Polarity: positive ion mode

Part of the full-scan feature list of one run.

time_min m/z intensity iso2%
0.05 135.949 8.1e0 -
0.10 111.021 1.0e1 -
0.12 186.962 3.1e1 -
0.13 107.000 3.0e0 -
0.14 135.942 9.1e0 -
0.16 241.884 1.3e1 -
0.16 107.950 4.7e0 -
0.18 100.513 5.9e0 -
0.18 236.945 4.1e0 -
0.19 117.938 2.4e1 -
0.19 262.861 6.1e0 -
0.21 146.945 7.1e0 -
0.21 102.011 6.1e0 -
0.25 135.950 1.4e1 -
0.25 163.941 9.1e0 -
0.25 111.979 5.9e0 -
0.25 272.888 4.1e0 -
0.26 107.956 8.1e0 -
0.26 115.966 4.6e0 -
0.27 193.932 4.1e0 -
0.29 145.960 8.8e0 -
0.30 112.956 1.1e1 -
0.30 156.966 1.0e1 -
0.30 118.939 6.1e0 -
0.30 184.995 5.1e0 -
0.30 102.088 4.1e0 -
0.32 114.969 1.0e1 -
0.32 246.866 4.1e0 -
0.34 154.969 7.1e0 -
0.34 131.973 5.1e0 -
0.36 118.950 8.1e0 -
0.36 114.073 6.1e0 -
0.36 130.004 4.1e0 -
0.38 135.953 7.1e0 -
0.38 111.023 6.1e0 -
0.41 112.962 1.3e1 -
0.42 117.937 2.2e1 -
0.43 140.962 5.1e0 -
0.45 145.934 3.1e1 -
0.45 114.972 1.2e1 -
0.45 118.946 6.1e0 -
0.45 102.093 3.0e0 -
0.48 154.969 6.1e0 -
0.49 102.014 7.1e0 -
0.49 156.962 6.1e0 -
0.51 101.962 3.0e0 -
0.52 118.939 8.1e0 -
0.52 107.955 8.1e0 -
0.53 111.028 5.1e0 -
0.55 114.972 1.2e1 -
0.55 158.000 8.1e0 -
0.58 118.944 1.2e1 -
0.58 100.512 4.1e0 -
0.59 145.935 2.5e1 -
0.59 139.022 5.1e0 -
0.61 258.881 1.4e1 -
0.61 141.000 6.1e0 -
0.62 241.889 7.1e0 -
0.62 130.005 7.1e0 -
0.62 115.970 6.1e0 -
0.63 246.854 3.0e0 -
0.64 114.966 7.1e0 -
0.66 107.954 7.1e0 -
0.67 117.936 2.2e1 -
0.70 610.882 2.8e1 -
0.70 110.544 1.6e1 -
0.71 411.921 4.1e1 -
0.71 263.932 3.6e1 -
0.71 613.871 3.2e1 -
0.71 132.999 3.1e1 -
0.71 156.014 2.0e1 -
0.71 153.955 9.1e0 -
0.71 128.949 8.1e0 -
0.72 129.025 4.1e1 -
0.72 100.025 3.9e1 -
0.72 446.829 3.1e1 -
0.72 152.036 2.8e1 -
0.72 130.023 2.2e1 -
0.72 497.912 2.1e1 -
0.72 514.812 9.1e0 -
0.72 124.044 7.1e0 -
0.73 117.946 2.6e1 -
0.73 157.029 9.6e0 -
0.84 101.073 2.3e1 -
0.87 127.042 4.2e1 -
0.87 285.009 2.3e1 -
0.89 439.140 3.5e1 -
0.92 102.056 2.8e1 -
0.93 193.068 3.5e1 -
0.94 868.258 4.3e1 -
0.94 432.177 4.1e1 -
0.94 115.039 3.7e1 -
0.94 189.042 2.9e1 -
0.95 1210.384 2.9e1 -
0.95 104.072 1.4e1 -
0.96 696.223 4.3e1 -
0.96 477.158 3.9e1 -
0.96 175.111 3.1e1 -
0.97 1543.379 3.9e1 -
0.97 1216.201 2.4e1 -
0.97 368.004 2.2e1 -
0.98 435.020 1.7e1 -
0.99 247.046 3.7e1 -
0.99 874.096 2.7e1 -
0.99 838.116 2.7e1 -
1.00 219.106 2.6e1 -
1.00 861.119 1.6e1 -
1.01 322.971 2.2e1 -
1.01 229.967 8.1e0 -
1.03 495.008 4.1e1 -
1.03 276.126 2.7e1 -
1.03 462.186 1.0e1 -
1.03 440.020 8.1e0 -
1.05 187.969 4.7e0 -
1.06 393.010 5.1e0 -
1.07 141.964 1.8e1 -
1.07 128.955 1.2e1 -
1.07 143.036 9.1e0 -
1.07 514.130 8.1e0 -
1.08 369.005 1.4e1 -
1.08 285.921 1.1e1 -
1.08 602.079 5.6e0 -
1.09 205.951 2.8e1 -
1.10 157.013 2.5e1 -
1.10 324.976 1.8e1 -
1.10 143.958 8.1e0 -
1.10 215.957 4.1e0 -
1.10 705.922 3.0e0 -
1.11 189.040 2.2e1 -
1.11 440.028 9.1e0 -
1.11 380.003 8.1e0 -
1.12 134.041 1.4e1 -
1.12 275.994 2.8e1 -
1.12 368.001 2.1e1 -
1.12 139.039 1.6e1 -
1.13 374.988 6.3e0 -
1.14 189.952 1.1e1 -
1.16 216.969 7.1e0 -
1.16 128.031 6.1e0 -
1.17 138.057 8.1e0 -
1.18 397.035 1.6e1 -
1.19 130.969 1.8e1 -
1.20 113.965 2.2e1 -
1.21 514.122 2.1e1 -
1.21 114.976 1.6e1 -
1.23 133.058 9.1e0 -
1.23 460.194 8.1e0 -
1.23 490.176 7.1e0 -
1.26 136.060 3.3e1 -
1.26 275.988 2.4e1 -
1.27 139.036 1.1e1 -
1.28 128.952 2.6e1 -
1.28 145.960 1.4e1 -
1.28 134.044 9.6e0 -
1.28 278.026 4.5e0 -
1.29 406.988 1.2e1 -
1.29 139.961 5.1e0 -
1.31 127.041 1.7e1 -
1.31 143.962 1.5e1 -
1.31 147.077 1.4e1 -
1.32 297.081 7.1e0 -
1.34 143.035 2.7e1 -
1.34 275.988 1.2e1 -
1.34 347.957 1.1e1 -
1.35 222.063 1.8e1 -
1.35 464.993 1.0e1 -
1.35 182.973 7.9e0 -
1.36 263.014 3.6e1 -
1.37 322.090 2.8e1 -
1.37 202.947 7.7e0 -
1.37 131.041 6.6e0 -
1.38 158.965 3.5e1 -
1.39 101.024 1.1e1 -
1.40 130.968 2.0e1 -
1.40 268.957 1.0e1 -
1.40 203.050 5.1e0 -
1.41 435.971 3.8e1 -
1.41 123.056 2.7e1 -
1.41 322.595 9.5e0 -
1.42 104.057 3.9e1 -
1.42 371.944 5.1e0 -
1.43 277.039 2.3e1 -
1.43 157.017 1.9e1 -
1.43 128.954 1.8e1 -
1.43 145.016 1.2e1 -
1.43 404.985 9.1e0 -
1.43 494.029 3.0e0 -
1.45 116.067 6.1e0 -
1.46 403.972 1.6e1 -
1.46 664.123 1.2e1 -
1.47 443.968 2.2e1 -
1.48 123.011 3.1e1 -
1.48 189.041 1.3e1 -
1.48 642.991 9.1e0 -
1.49 175.024 2.9e1 -
1.49 187.110 2.7e1 -
1.49 363.550 2.0e1 -
1.49 148.063 2.0e1 -
1.49 457.105 8.7e0 -
1.49 127.040 7.1e0 -
